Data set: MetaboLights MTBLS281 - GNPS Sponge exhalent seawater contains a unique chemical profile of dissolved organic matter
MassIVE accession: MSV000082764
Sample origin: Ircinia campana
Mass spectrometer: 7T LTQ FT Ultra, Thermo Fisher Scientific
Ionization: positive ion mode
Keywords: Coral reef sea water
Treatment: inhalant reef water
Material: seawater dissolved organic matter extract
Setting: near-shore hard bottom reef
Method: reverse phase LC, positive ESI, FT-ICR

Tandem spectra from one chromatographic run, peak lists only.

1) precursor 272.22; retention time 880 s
(209.0753 43), (212.1927 15), (226.1629 17), (227.0589 70), (230.2190 9), (236.0713 16), (239.9971 13), (244.2645 14), (254.0810 100), (255.0528 31)

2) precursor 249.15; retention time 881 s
(175.0724 7), (189.0457 7), (192.9228 5), (203.1181 21), (205.0710 5), (207.0042 8), (213.1346 9), (221.1117 8), (231.0826 100), (232.0909 4)

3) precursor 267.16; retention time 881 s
(185.0322 22), (203.0961 61), (207.1444 9), (209.1524 23), (221.0528 20), (223.0808 7), (230.9632 13), (234.9376 7), (239.1540 11), (249.0804 100)

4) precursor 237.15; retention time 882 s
(163.0429 9), (173.0953 6), (176.9903 15), (179.0515 15), (191.0099 35), (193.0977 7), (195.0646 8), (209.0229 15), (218.9924 100), (220.2407 6)

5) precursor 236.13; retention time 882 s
(162.0701 26), (163.2089 13), (180.1776 22), (190.0467 46), (192.1269 29), (193.0836 11), (206.1059 9), (208.0682 48), (218.0316 100), (218.9586 10)

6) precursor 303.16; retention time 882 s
(189.0919 4), (242.1864 9), (243.0939 11), (255.0542 4), (257.1371 20), (261.0577 6), (267.0874 12), (274.9947 6), (285.1256 100), (285.9397 4)

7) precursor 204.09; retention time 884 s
(125.9513 51), (138.0882 13), (161.9028 7), (167.9282 26), (176.0094 7), (185.9657 100)

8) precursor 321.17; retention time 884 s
(233.1210 23), (257.1422 6), (261.0088 11), (275.0454 13), (285.1334 15), (292.8653 6), (303.0339 100), (304.0552 7)

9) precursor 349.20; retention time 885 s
(285.1813 6), (289.2353 11), (295.0895 6), (303.0696 23), (305.1873 6), (313.1409 15), (321.0600 11), (330.1735 6), (331.0844 100), (332.1150 11)

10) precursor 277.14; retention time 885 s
(203.2017 5), (217.0999 5), (231.1529 15), (233.2036 5), (235.1758 13), (241.1724 7), (249.1375 5), (259.1312 100), (260.1203 5)

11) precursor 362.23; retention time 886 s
(259.1744 18), (316.0601 6), (317.0563 8), (326.2351 7), (326.9817 7), (343.2639 4), (344.1871 100), (345.1331 17)

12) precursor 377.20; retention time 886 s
(313.0609 6), (317.0479 8), (331.0689 19), (333.0397 6), (341.0766 17), (347.2725 7), (349.1986 7), (358.1016 20), (359.1373 100), (360.1358 15)

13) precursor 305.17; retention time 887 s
(227.1405 5), (241.0474 7), (245.1061 10), (259.1440 16), (260.1384 5), (261.2131 5), (263.1253 7), (269.0786 14), (277.1887 9), (287.0471 100)

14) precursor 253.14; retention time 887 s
(197.1302 6), (207.0356 19), (211.1545 8), (217.1508 10), (220.9682 6), (223.2336 5), (225.2173 9), (234.0947 6), (235.0595 100), (235.9865 8)

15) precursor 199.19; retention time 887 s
(98.0637 7), (122.0805 5), (141.1441 5), (153.0823 19), (157.0848 18), (158.0327 20), (163.0634 13), (171.0099 20), (181.0679 100), (182.1695 13)

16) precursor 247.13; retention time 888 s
(159.0344 5), (163.0509 7), (173.1030 7), (187.0890 13), (201.0443 29), (203.2136 5), (205.1104 11), (211.0776 8), (219.1201 17), (229.0507 100)

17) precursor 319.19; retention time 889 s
(255.0974 7), (257.0605 4), (259.0867 6), (273.0558 18), (275.1595 5), (282.9710 11), (291.1259 8), (301.1159 100), (302.0863 5)

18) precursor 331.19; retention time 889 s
(267.2137 8), (269.1431 5), (271.0770 11), (285.0729 16), (287.0446 5), (289.1656 5), (295.1285 15), (299.1441 6), (303.1381 7), (313.0912 100)

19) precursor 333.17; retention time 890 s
(269.1281 11), (273.0523 8), (287.1391 16), (297.1631 13), (315.0903 100), (316.1173 5)

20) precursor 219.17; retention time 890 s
(173.1051 4), (201.0072 14), (203.1267 100), (219.1729 30)

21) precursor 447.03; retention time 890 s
(366.9952 12), (383.1283 11), (400.3837 6), (401.1069 6), (402.2188 5), (403.0871 5), (410.1777 4), (411.0448 9), (428.1848 29), (428.9282 100)

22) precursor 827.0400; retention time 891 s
(682.9586 10), (764.3228 11), (772.4613 12), (782.2755 25), (783.1498 21), (791.0972 30), (796.3475 18), (797.0764 12), (808.1893 66), (809.0927 100)

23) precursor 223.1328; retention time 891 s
(135.1020 4), (149.0059 4), (162.9673 16), (177.0316 19), (179.2119 5), (181.0701 7), (186.9879 6), (195.0836 10), (205.0548 100), (205.9929 7)

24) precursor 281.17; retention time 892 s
(217.1772 7), (221.1288 7), (235.0673 22), (237.0860 7), (239.0775 6), (245.1506 11), (249.0714 6), (253.0401 12), (263.0044 100), (264.0957 5)

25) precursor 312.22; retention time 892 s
(238.1898 5), (249.0568 5), (266.1033 17), (267.0062 100), (270.1173 5), (275.9674 5), (282.2354 8), (284.0716 7), (294.1723 79), (295.0662 19)

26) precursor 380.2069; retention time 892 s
(274.2372 9), (293.1034 9), (317.2769 16), (334.0394 23), (335.1169 28), (336.2253 11), (344.6931 13), (350.2930 13), (362.0616 100), (362.9499 65)

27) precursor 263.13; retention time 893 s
(199.0054 5), (203.0046 14), (217.0137 22), (219.0780 8), (221.0970 10), (227.1418 5), (233.1129 6), (235.1796 12), (245.0403 100), (246.0801 5)

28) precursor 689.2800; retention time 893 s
(558.1765 9), (589.3569 6), (619.5181 8), (645.2786 8), (646.3211 6), (653.0855 28), (654.3986 11), (670.2797 32), (671.1208 100), (672.0093 10)

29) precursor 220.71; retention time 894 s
(161.0005 9), (175.1241 10), (178.0195 8), (179.1435 7), (185.0600 11), (192.0666 11), (193.0701 8), (202.0413 37), (203.0767 72), (204.1179 100)

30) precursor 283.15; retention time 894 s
(222.9840 12), (225.0768 9), (237.0751 7), (239.1654 5), (247.2548 10), (252.9543 4), (255.1109 4), (265.1047 100)

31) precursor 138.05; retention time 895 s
(68.9200 7), (95.8838 100), (109.9584 48), (111.0317 8), (120.0809 34), (121.1544 6)

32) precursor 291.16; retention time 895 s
(203.1383 5), (231.1817 7), (245.1724 15), (247.1348 6), (249.1743 9), (255.0763 14), (261.0949 6), (263.1667 8), (273.1393 100), (274.1201 5)

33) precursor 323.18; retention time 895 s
(241.0111 5), (249.0610 5), (259.0889 7), (263.0341 6), (277.1033 14), (278.2113 6), (287.1606 11), (295.1922 5), (305.1159 100), (306.0822 6)

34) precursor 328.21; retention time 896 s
(216.1019 5), (269.1221 10), (282.1006 9), (283.0555 9), (293.0108 16), (300.0966 9), (310.0929 47), (310.9312 100)

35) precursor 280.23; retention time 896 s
(87.9194 41), (142.1154 12), (156.0313 100), (210.1263 10), (234.0453 23), (235.1717 19), (238.1635 15), (252.1618 10), (262.0489 92), (262.9970 29)

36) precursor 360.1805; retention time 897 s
(287.2558 11), (295.3231 8), (300.2048 8), (313.2166 11), (314.1894 19), (315.0459 17), (324.1820 15), (341.1998 47), (342.1227 100), (343.1307 32)

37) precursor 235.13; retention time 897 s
(161.0449 9), (175.0858 14), (177.0828 7), (178.9943 20), (189.1075 20), (193.0165 9), (199.0769 8), (207.1206 11), (217.0534 100), (218.0327 7)

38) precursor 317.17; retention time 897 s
(198.1776 24), (243.2089 7), (257.0454 9), (271.0651 16), (273.1119 6), (275.1636 7), (281.1259 10), (289.2343 8), (299.1563 100), (300.0384 6)

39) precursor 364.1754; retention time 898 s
(133.0630 9), (160.9652 25), (167.9865 40), (179.0379 100), (185.9481 23), (319.0781 10), (328.1254 10), (345.1617 16), (346.0851 50), (347.0789 27)

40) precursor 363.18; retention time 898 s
(303.2093 6), (309.1687 4), (317.0016 16), (318.0537 5), (327.0791 14), (332.9893 5), (335.0981 6), (344.2426 7), (345.0832 100), (346.1563 4)

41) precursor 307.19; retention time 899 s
(233.1765 4), (243.1336 8), (247.1791 7), (261.1133 18), (261.9782 4), (271.0128 19), (279.1869 7), (288.0184 6), (289.0547 100), (290.2414 7)

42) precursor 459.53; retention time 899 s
(331.1615 7), (397.2191 5), (399.1094 7), (413.1144 17), (414.2044 7), (415.2259 8), (416.2715 5), (423.1612 23), (441.1736 100), (442.0597 29)

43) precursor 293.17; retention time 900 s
(197.1488 5), (219.1531 73), (220.0812 38), (229.0363 7), (247.0948 12), (248.0762 6), (257.0788 16), (265.1573 15), (275.1461 100), (276.1286 5)

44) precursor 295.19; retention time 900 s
(231.1868 5), (235.0807 7), (249.1482 17), (252.9933 12), (259.2008 12), (265.0354 4), (267.1043 8), (277.0414 100), (277.9706 7)

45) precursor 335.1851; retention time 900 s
(272.1288 5), (274.3032 5), (276.2493 10), (290.1354 15), (291.0601 23), (300.2236 53), (301.2286 6), (308.1409 8), (318.1049 100), (319.0000 30)

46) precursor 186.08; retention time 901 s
(125.8767 16), (127.1071 9), (138.1684 6), (141.1105 4), (142.0046 9), (143.9189 21), (157.9228 4), (167.9494 100)

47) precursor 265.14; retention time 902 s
(191.1053 6), (201.2525 11), (205.1599 12), (219.0226 28), (221.1300 6), (223.0652 11), (229.2403 7), (237.0382 11), (247.0219 100), (248.0744 7)

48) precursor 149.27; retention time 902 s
(73.9448 5), (105.0134 19), (105.9537 5), (106.9760 50), (108.0985 20), (121.0098 100), (122.1157 13), (127.9807 10), (133.1374 34), (133.9774 5)

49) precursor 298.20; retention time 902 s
(142.0984 9), (160.1190 20), (252.1581 81), (253.0343 20), (254.1486 17), (266.0427 8), (270.1861 100), (271.1003 9), (280.0508 90), (281.1033 55)

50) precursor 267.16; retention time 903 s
(189.0998 5), (203.1303 6), (207.0910 6), (209.1048 5), (211.0570 15), (221.0799 18), (225.1299 7), (231.1264 15), (239.0509 13), (249.1168 100)

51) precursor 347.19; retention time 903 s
(283.1497 4), (285.1517 5), (287.1237 9), (301.1761 12), (303.2465 5), (311.1688 14), (317.0611 5), (329.0415 100), (330.0576 5)

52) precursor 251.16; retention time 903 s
(163.1947 5), (177.1056 4), (187.0970 7), (191.0087 8), (205.0441 25), (209.1648 6), (214.9889 10), (223.0614 6), (233.0963 100), (233.9637 5)

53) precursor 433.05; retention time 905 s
(182.9982 11), (243.1172 14), (244.2199 14), (369.0039 12), (370.9079 75), (387.0981 28), (388.2505 12), (397.0452 39), (414.1962 50), (415.0637 100)

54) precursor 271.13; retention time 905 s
(106.9142 23), (132.9303 9), (173.0144 7), (207.1394 5), (211.0586 17), (225.1801 14), (229.1125 9), (235.1516 21), (243.1144 9), (253.0922 100)

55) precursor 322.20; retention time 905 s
(220.1359 11), (238.2162 5), (276.1059 6), (276.9988 7), (278.1399 6), (286.2275 13), (294.1968 5), (304.1274 100), (305.1712 9)

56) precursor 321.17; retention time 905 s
(257.1153 8), (261.1415 8), (263.1618 5), (275.0833 14), (285.1260 16), (289.2014 4), (291.0367 5), (293.2721 6), (303.0605 100), (304.1713 6)

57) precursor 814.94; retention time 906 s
(503.2563 27), (724.1663 18), (729.8050 20), (742.5003 37), (743.0843 21), (770.2957 55), (777.9729 28), (779.0594 20), (796.1741 100), (797.1826 85)

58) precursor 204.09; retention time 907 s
(125.9788 51), (138.1012 10), (144.0500 6), (167.9397 33), (175.9473 8), (186.0066 100)

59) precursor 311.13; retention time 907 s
(187.0465 13), (213.1437 5), (237.0368 6), (241.0753 6), (251.1191 5), (265.0201 14), (269.0150 5), (275.0384 7), (283.1439 9), (293.0613 100)

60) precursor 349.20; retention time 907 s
(285.2030 5), (289.0674 6), (303.1775 17), (304.1190 8), (313.1311 17), (317.0756 5), (321.0803 5), (330.1064 6), (331.1375 100), (332.0253 5)
